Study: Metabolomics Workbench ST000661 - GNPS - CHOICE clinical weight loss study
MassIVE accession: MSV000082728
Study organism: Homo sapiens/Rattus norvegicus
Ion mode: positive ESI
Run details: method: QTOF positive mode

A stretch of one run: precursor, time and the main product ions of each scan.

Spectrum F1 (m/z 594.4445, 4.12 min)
Faint [<10%] at m/z 85.081, 104.110, 487.051.
Moderate [10-30%] at m/z 184.073, 195.036.
Intense [>30%] at m/z 594.444.

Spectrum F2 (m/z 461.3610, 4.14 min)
Faint [<10%] at m/z 71.087, 151.076, 195.056, 267.060, 383.333, 397.350.
Moderate [10-30%] at m/z 195.035, 419.359.
Intense [>30%] at m/z 461.360.

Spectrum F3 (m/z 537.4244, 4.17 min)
Faint [<10%] at m/z 59.077, 535.742.
Moderate [10-30%] at m/z 59.065.
Intense [>30%] at m/z 537.421.

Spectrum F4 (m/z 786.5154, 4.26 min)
Faint [<10%] at m/z 59.065, 59.078, 184.089, 681.422, 784.070.
Moderate [10-30%] at m/z 184.072.
Intense [>30%] at m/z 786.522.

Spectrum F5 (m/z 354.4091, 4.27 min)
Faint [<10%] at m/z 148.888, 195.035, 233.987, 293.006, 294.212.
Intense [>30%] at m/z 354.407.

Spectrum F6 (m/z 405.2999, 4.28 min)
Faint [<10%] at m/z 57.076, 259.042.
Moderate [10-30%] at m/z 71.088, 85.103, 116.970, 127.148, 149.021, 275.170.
Intense [>30%] at m/z 195.035, 405.300.

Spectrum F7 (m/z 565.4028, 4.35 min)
Faint [<10%] at m/z 116.968, 310.999, 353.044, 427.300.
Moderate [10-30%] at m/z 195.036, 329.008, 565.403.
Intense [>30%] at m/z 371.055.

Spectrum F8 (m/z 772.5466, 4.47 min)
Faint [<10%] at m/z 405.233, 416.186, 417.187, 435.348, 475.261, 476.265, 561.505, 623.387, 653.413, 668.287, 713.434, 754.478, 754.554, 755.556, 770.074, 770.124.
Moderate [10-30%] at m/z 184.074.
Intense [>30%] at m/z 772.543.

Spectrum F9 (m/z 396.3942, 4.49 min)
Faint [<10%] at m/z 57.075, 71.087, 101.061, 113.135, 195.042, 201.043, 202.049, 261.154, 295.192.
Moderate [10-30%] at m/z 249.074, 270.317, 338.351, 379.211, 396.397.
Intense [>30%] at m/z 59.063, 149.023.

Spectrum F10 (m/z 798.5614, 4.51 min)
Moderate [10-30%] at m/z 184.074.
Intense [>30%] at m/z 780.554, 798.561.

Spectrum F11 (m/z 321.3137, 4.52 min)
Faint [<10%] at m/z 55.058, 109.106, 123.118, 149.037, 209.056.
Moderate [10-30%] at m/z 116.968, 303.309.
Intense [>30%] at m/z 321.314.

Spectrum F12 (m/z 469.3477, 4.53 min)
Faint [<10%] at m/z 105.075, 142.077, 145.103, 205.215, 225.169, 265.190, 433.407.
Moderate [10-30%] at m/z 173.133, 187.147, 209.134.
Intense [>30%] at m/z 469.347.

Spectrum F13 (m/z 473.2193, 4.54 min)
Faint [<10%] at m/z 147.117, 165.031, 210.992, 229.003, 305.035.
Moderate [10-30%] at m/z 147.021, 361.097.
Intense [>30%] at m/z 417.159, 473.221.

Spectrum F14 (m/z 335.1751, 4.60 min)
Faint [<10%] at m/z 57.081, 131.088, 195.042, 232.988, 281.135.
Moderate [10-30%] at m/z 193.056, 271.198.
Intense [>30%] at m/z 256.966, 335.179.

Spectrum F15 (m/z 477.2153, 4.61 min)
Faint [<10%] at m/z 197.133, 205.043, 215.145, 241.062, 243.180.
Moderate [10-30%] at m/z 223.053, 271.207, 279.117, 305.037.
Intense [>30%] at m/z 335.178, 361.100, 417.158.

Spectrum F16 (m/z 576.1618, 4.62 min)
Faint [<10%] at m/z 299.018, 315.058, 383.101, 479.114.
Intense [>30%] at m/z 463.053, 479.084, 520.108, 576.164.

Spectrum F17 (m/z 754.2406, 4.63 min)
Faint [<10%] at m/z 59.066, 59.079, 698.173, 698.202.
Moderate [10-30%] at m/z 694.362, 727.227.
Intense [>30%] at m/z 754.248.

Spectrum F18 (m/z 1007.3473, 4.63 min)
Moderate [10-30%] at m/z 711.466, 895.209, 951.296.
Intense [>30%] at m/z 895.262.

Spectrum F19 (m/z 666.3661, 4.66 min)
Faint [<10%] at m/z 433.153, 565.247.
Moderate [10-30%] at m/z 509.186.
Intense [>30%] at m/z 621.311, 666.368.

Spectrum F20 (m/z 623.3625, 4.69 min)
Faint [<10%] at m/z 272.209, 281.121, 335.177, 434.156, 435.159, 509.184.
Moderate [10-30%] at m/z 223.052, 224.055, 279.114, 280.118, 336.181, 337.185, 454.127, 455.130, 566.251.
Intense [>30%] at m/z 510.189, 511.192, 567.255.

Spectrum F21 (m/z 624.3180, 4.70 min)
Faint [<10%] at m/z 223.051, 224.055, 225.057, 279.116, 280.116, 281.122, 336.179, 337.181, 435.160, 454.123, 455.130, 456.131, 510.186, 567.259.
Moderate [10-30%] at m/z 511.192, 512.193, 568.256.
Intense [>30%] at m/z 624.320.

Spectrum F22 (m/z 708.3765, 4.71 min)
Faint [<10%] at m/z 184.074, 184.091, 215.148, 279.113, 335.166, 509.186, 565.265.
Moderate [10-30%] at m/z 88.077, 621.307.
Intense [>30%] at m/z 708.379.

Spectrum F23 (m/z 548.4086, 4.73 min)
Faint [<10%] at m/z 142.025, 155.010, 376.422, 474.376, 530.428.
Moderate [10-30%] at m/z 376.394, 394.402, 530.398.
Intense [>30%] at m/z 548.407.

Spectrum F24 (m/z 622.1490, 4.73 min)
Faint [<10%] at m/z 215.144, 397.061, 433.155, 434.158.
Moderate [10-30%] at m/z 223.052, 224.055, 271.205, 272.210, 279.115, 280.118, 335.178, 336.182, 453.122, 454.126, 565.248.
Intense [>30%] at m/z 509.185, 510.189, 566.251.

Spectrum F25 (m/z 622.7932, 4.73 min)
Faint [<10%] at m/z 215.144, 271.207, 397.062, 433.153, 434.157, 565.249.
Moderate [10-30%] at m/z 223.052, 224.055, 272.210, 279.115, 280.118, 335.178, 336.181, 453.123, 454.126.
Intense [>30%] at m/z 509.186, 510.188, 566.251.

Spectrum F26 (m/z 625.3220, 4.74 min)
Faint [<10%] at m/z 224.053, 271.207, 279.114, 281.126, 335.184, 339.198, 453.124, 456.127, 457.140, 511.198.
Moderate [10-30%] at m/z 223.054, 512.187, 513.202, 568.260, 569.262.
Intense [>30%] at m/z 509.185, 565.247, 625.323.

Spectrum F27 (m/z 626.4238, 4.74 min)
Faint [<10%] at m/z 223.052, 224.054, 335.182, 397.068, 509.182, 512.217, 514.203, 569.273, 570.262.
Moderate [10-30%] at m/z 510.193, 513.198, 565.243.
Intense [>30%] at m/z 566.252.

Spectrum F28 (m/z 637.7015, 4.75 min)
Faint [<10%] at m/z 335.177, 453.119, 619.324.
Moderate [10-30%] at m/z 509.190, 565.255.
Intense [>30%] at m/z 621.313.

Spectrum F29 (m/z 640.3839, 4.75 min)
Faint [<10%] at m/z 454.128, 455.128, 510.190, 566.254, 622.315.
Moderate [10-30%] at m/z 511.191, 567.255.
Intense [>30%] at m/z 623.317.

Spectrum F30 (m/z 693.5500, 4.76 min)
Faint [<10%] at m/z 73.079, 104.108, 125.003, 185.078, 186.092, 356.979, 365.227, 507.456, 509.179, 621.346.
Moderate [10-30%] at m/z 621.314.
Intense [>30%] at m/z 184.074, 693.550.

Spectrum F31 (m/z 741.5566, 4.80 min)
Faint [<10%] at m/z 184.073.
Moderate [10-30%] at m/z 558.487, 682.481.
Intense [>30%] at m/z 741.552.

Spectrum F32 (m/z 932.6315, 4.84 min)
Intense [>30%] at m/z 312.326, 932.631.

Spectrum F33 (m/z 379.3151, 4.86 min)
Faint [<10%] at m/z 71.088, 113.133, 121.037, 197.134, 214.950, 217.021, 236.133, 252.135, 361.266.
Moderate [10-30%] at m/z 249.075.
Intense [>30%] at m/z 149.024, 379.321.

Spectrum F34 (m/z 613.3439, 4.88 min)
Faint [<10%] at m/z 204.086.
Moderate [10-30%] at m/z 116.969, 613.345.
Intense [>30%] at m/z 195.036.

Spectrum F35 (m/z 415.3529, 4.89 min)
Faint [<10%] at m/z 69.076, 149.106, 149.113, 187.122, 201.125, 205.130, 221.040, 256.967, 289.219, 293.008, 301.143, 303.095, 345.271, 373.012.
Moderate [10-30%] at m/z 177.091, 355.070.
Intense [>30%] at m/z 151.076, 415.356.

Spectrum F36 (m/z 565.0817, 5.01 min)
Faint [<10%] at m/z 268.950, 310.997, 565.084.
Moderate [10-30%] at m/z 195.036, 329.007.
Intense [>30%] at m/z 371.055.

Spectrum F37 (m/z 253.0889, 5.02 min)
Faint [<10%] at m/z 114.953, 134.979, 152.990, 253.089.
Intense [>30%] at m/z 59.065, 116.969, 195.036.

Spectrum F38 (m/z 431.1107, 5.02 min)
Faint [<10%] at m/z 134.978, 431.107.
Moderate [10-30%] at m/z 116.970.
Intense [>30%] at m/z 195.036, 237.083.

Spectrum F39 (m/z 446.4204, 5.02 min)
Faint [<10%] at m/z 81.073, 121.101, 135.119, 140.079, 164.107, 165.093, 188.114, 193.087, 221.112, 290.289, 307.296, 400.365, 410.349.
Moderate [10-30%] at m/z 139.076, 308.303.
Intense [>30%] at m/z 428.390.

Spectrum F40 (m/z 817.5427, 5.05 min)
Faint [<10%] at m/z 163.112, 179.108, 184.074, 364.187, 470.225, 576.286, 697.524, 713.485, 713.510, 757.527, 757.552.
Moderate [10-30%] at m/z 219.174, 526.297, 632.331, 744.461, 800.522.
Intense [>30%] at m/z 688.398, 817.555.

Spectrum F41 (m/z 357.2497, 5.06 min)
Faint [<10%] at m/z 118.919, 222.017, 236.241, 239.151, 348.267.
Intense [>30%] at m/z 162.948, 348.245, 357.250.

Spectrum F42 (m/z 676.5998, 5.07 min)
Faint [<10%] at m/z 125.000, 658.535, 674.407.
Moderate [10-30%] at m/z 185.076.
Intense [>30%] at m/z 184.074.

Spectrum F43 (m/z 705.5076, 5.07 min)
Moderate [10-30%] at m/z 125.000, 459.775, 675.969.
Intense [>30%] at m/z 184.074, 185.076, 705.512.

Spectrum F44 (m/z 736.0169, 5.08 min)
Faint [<10%] at m/z 184.087, 444.227, 460.275, 514.483, 515.461, 638.447, 638.465, 639.455, 697.558, 698.505, 714.427.
Moderate [10-30%] at m/z 514.455, 676.465, 677.543, 698.529.
Intense [>30%] at m/z 697.522, 706.012, 736.019.

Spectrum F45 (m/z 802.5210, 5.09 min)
Faint [<10%] at m/z 185.080, 444.221, 503.296, 619.466, 742.535, 784.620.
Moderate [10-30%] at m/z 638.453, 697.525, 784.546.
Intense [>30%] at m/z 184.072, 608.466, 784.586.

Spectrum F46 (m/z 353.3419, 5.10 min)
Faint [<10%] at m/z 69.088, 97.101, 168.028, 224.110.
Moderate [10-30%] at m/z 148.893.
Intense [>30%] at m/z 69.073, 232.985, 285.273, 293.006, 353.341.

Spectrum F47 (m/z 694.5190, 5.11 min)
Faint [<10%] at m/z 407.257, 474.468, 492.476, 664.988.
Intense [>30%] at m/z 579.534, 694.520.

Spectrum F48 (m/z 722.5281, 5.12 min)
Faint [<10%] at m/z 687.488.
Moderate [10-30%] at m/z 704.568.
Intense [>30%] at m/z 184.075, 722.528.

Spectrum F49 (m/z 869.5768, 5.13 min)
Moderate [10-30%] at m/z 184.073, 869.570.
Intense [>30%] at m/z 675.543.

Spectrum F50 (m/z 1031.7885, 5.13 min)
Faint [<10%] at m/z 104.106, 201.111, 448.810, 615.343, 670.424, 692.279, 697.537, 741.481, 742.510, 786.038, 836.595, 837.482, 996.748, 1014.626, 1014.673, 1028.526.
Moderate [10-30%] at m/z 694.523.
Intense [>30%] at m/z 1031.784.

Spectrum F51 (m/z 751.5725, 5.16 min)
Faint [<10%] at m/z 568.445, 692.433.
Intense [>30%] at m/z 184.073, 751.575.

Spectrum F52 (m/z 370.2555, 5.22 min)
Faint [<10%] at m/z 67.059, 94.069, 118.919, 166.062, 184.074, 240.037, 252.153.
Moderate [10-30%] at m/z 162.948, 222.026, 262.255.
Intense [>30%] at m/z 361.256, 370.258.

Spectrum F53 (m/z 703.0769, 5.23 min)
Faint [<10%] at m/z 125.000, 684.562.
Moderate [10-30%] at m/z 185.077.
Intense [>30%] at m/z 184.074.

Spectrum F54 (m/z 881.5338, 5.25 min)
Faint [<10%] at m/z 184.070, 283.017, 304.025, 636.392, 799.523.
Moderate [10-30%] at m/z 718.414.
Intense [>30%] at m/z 821.514, 881.526.

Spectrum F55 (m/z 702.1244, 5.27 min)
Faint [<10%] at m/z 125.001, 699.339.
Intense [>30%] at m/z 184.074.

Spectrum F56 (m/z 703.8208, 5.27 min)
Faint [<10%] at m/z 125.000, 685.557.
Moderate [10-30%] at m/z 186.078.
Intense [>30%] at m/z 184.074, 185.077.

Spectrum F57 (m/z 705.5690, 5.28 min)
Faint [<10%] at m/z 187.082, 703.300.
Moderate [10-30%] at m/z 185.077, 186.078.
Intense [>30%] at m/z 184.073, 705.568.

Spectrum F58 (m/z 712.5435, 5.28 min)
Faint [<10%] at m/z 124.997, 144.139, 184.071, 493.392, 500.480, 518.496, 529.480, 529.504, 540.476, 653.465, 653.487, 664.463, 701.569.
Intense [>30%] at m/z 712.544.

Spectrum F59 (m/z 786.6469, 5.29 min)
Faint [<10%] at m/z 86.098, 198.091, 350.170, 568.335, 677.504, 715.575, 715.598, 727.496, 728.464, 728.514, 768.571, 784.061, 784.123.
Intense [>30%] at m/z 184.074, 786.648.

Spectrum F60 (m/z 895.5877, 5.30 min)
Moderate [10-30%] at m/z 184.073, 895.591.
Intense [>30%] at m/z 701.560.
